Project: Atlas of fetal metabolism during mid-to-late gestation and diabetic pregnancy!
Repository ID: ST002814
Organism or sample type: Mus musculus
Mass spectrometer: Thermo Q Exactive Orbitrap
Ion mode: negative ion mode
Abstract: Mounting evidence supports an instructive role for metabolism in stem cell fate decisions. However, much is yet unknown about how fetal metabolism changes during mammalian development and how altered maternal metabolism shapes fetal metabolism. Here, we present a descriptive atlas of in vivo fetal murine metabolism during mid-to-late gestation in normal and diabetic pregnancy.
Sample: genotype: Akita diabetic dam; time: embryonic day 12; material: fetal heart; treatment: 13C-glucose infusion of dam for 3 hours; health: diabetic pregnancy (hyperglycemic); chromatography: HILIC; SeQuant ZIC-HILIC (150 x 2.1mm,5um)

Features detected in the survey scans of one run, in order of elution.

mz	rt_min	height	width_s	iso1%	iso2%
739.2551	18.35	3.5e4	30	121	-
144.9927	18.35	3.3e4	41	-	-
825.0561	18.35	3.2e4	17	-	-
140.9720	18.35	3.2e4	27	-	-
822.7496	18.35	3.1e4	23	-	-
621.8122	18.35	3.0e4	27	-	-
143.0056	18.35	2.9e4	20	-	-
873.7101	18.35	2.7e4	20	-	-
182.9463	18.35	2.7e4	30	-	-
158.9870	18.35	2.6e4	24	-	-
271.9366	18.35	2.5e4	13	-	-
768.0787	18.35	2.5e4	24	-	-
704.1022	18.35	2.4e4	27	-	-
750.2577	18.35	2.3e4	31	-	-
166.9254	18.35	2.3e4	17	-	-
155.1061	18.35	1.6e4	47	-	-
246.9412	18.40	2.5e5	24	-	-
82.9731	18.40	2.0e5	27	-	-
253.9259	18.40	1.9e5	27	-	-
343.8947	18.40	1.9e5	24	-	-
123.9999	18.40	1.6e5	27	-	-
182.9870	18.40	1.5e5	41	-	-
791.7356	18.40	1.4e5	34	18	-
101.0116	18.40	1.4e5	41	-	-
293.9185	18.40	1.4e5	24	-	-
802.7357	18.40	1.2e5	34	-	-
314.8984	18.40	1.2e5	37	-	-
134.9839	18.40	1.0e5	177	-	-
453.8479	18.40	1.0e5	37	-	-
368.3819	18.40	1.0e5	37	-	-
860.0428	18.40	1.0e5	20	-	-
81.9894	18.40	9.6e4	34	-	-
696.7709	18.40	9.1e4	34	-	-
873.3741	18.40	9.0e4	27	-	-
732.0882	18.40	8.5e4	30	-	-
100.9697	18.40	8.5e4	20	-	-
150.9607	18.40	8.4e4	27	-	-
760.7476	18.40	7.9e4	30	-	-
131.9662	18.40	7.8e4	27	-	-
270.9414	18.40	7.6e4	24	-	-
143.0309	18.40	7.4e4	41	-	-
183.9824	18.40	7.1e4	20	-	-
250.9385	18.40	7.0e4	27	-	-
168.9713	18.40	6.7e4	24	-	-
183.0234	18.40	6.6e4	24	-	-
100.9790	18.40	6.5e4	30	-	-
295.4040	18.40	5.8e4	20	-	-
686.2730	18.40	5.8e4	27	-	-
389.8753	18.40	5.5e4	20	-	-
160.9632	18.40	5.3e4	44	-	-
114.9996	18.40	5.0e4	41	-	-
560.3132	18.40	4.9e4	30	-	-
772.2408	18.40	4.6e4	27	-	-
633.2917	18.40	4.4e4	27	111	-
310.9336	18.40	4.3e4	20	-	-
205.0054	18.40	4.0e4	20	-	-
165.0128	18.40	3.9e4	24	-	-
143.9898	18.40	3.8e4	24	-	-
178.9740	18.40	3.7e4	192	-	-
248.9957	18.40	3.5e4	24	-	-
845.2204	18.40	3.5e4	20	-	-
93.0161	18.40	3.2e4	650	-	-
91.6373	18.40	3.1e4	20	-	-
719.0910	18.40	3.1e4	20	-	-
752.7625	18.40	3.0e4	27	-	-
895.6978	18.40	2.8e4	27	-	-
303.9079	18.40	2.4e4	31	-	-
100.9726	18.46	2.4e5	30	-	-
188.9080	18.46	1.7e5	24	-	-
228.8902	18.46	1.2e5	17	-	-
204.9690	18.46	9.4e4	27	-	-
166.9310	18.46	8.9e4	34	-	-
162.9345	18.46	7.7e4	24	-	-
122.9837	18.46	7.0e4	34	-	-
84.9891	18.46	6.8e4	41	-	-
122.9855	18.46	6.7e4	17	-	-
140.9945	18.46	6.7e4	31	-	-
122.9724	18.46	6.6e4	24	-	-
140.9571	18.46	6.6e4	30	-	-
184.9374	18.46	6.4e4	34	-	-
580.3093	18.46	6.0e4	30	-	-
294.8442	18.46	4.6e4	20	-	-
188.9731	18.46	4.4e4	20	-	-
855.7211	18.46	4.4e4	30	-	-
383.8871	18.46	3.8e4	27	-	-
270.9777	18.46	3.6e4	27	-	-
144.9536	18.46	3.6e4	64	-	-
655.2865	18.46	3.5e4	30	-	-
180.9246	18.46	3.3e4	14	-	-
334.8246	18.46	2.8e4	16	-	-
193.1065	18.46	2.8e4	55	-	-
228.9774	18.46	2.8e4	17	-	-
166.9848	18.46	2.1e4	17	-	-
180.9595	18.51	5.8e4	20	-	-
99.0411	18.51	5.3e4	34	-	-
830.0459	18.51	4.0e4	14	-	-
199.9538	18.51	3.5e4	20	-	-
715.7508	18.51	3.2e4	37	-	-
355.8711	18.57	2.4e5	14	-	-
100.9954	18.57	1.9e5	41	-	-
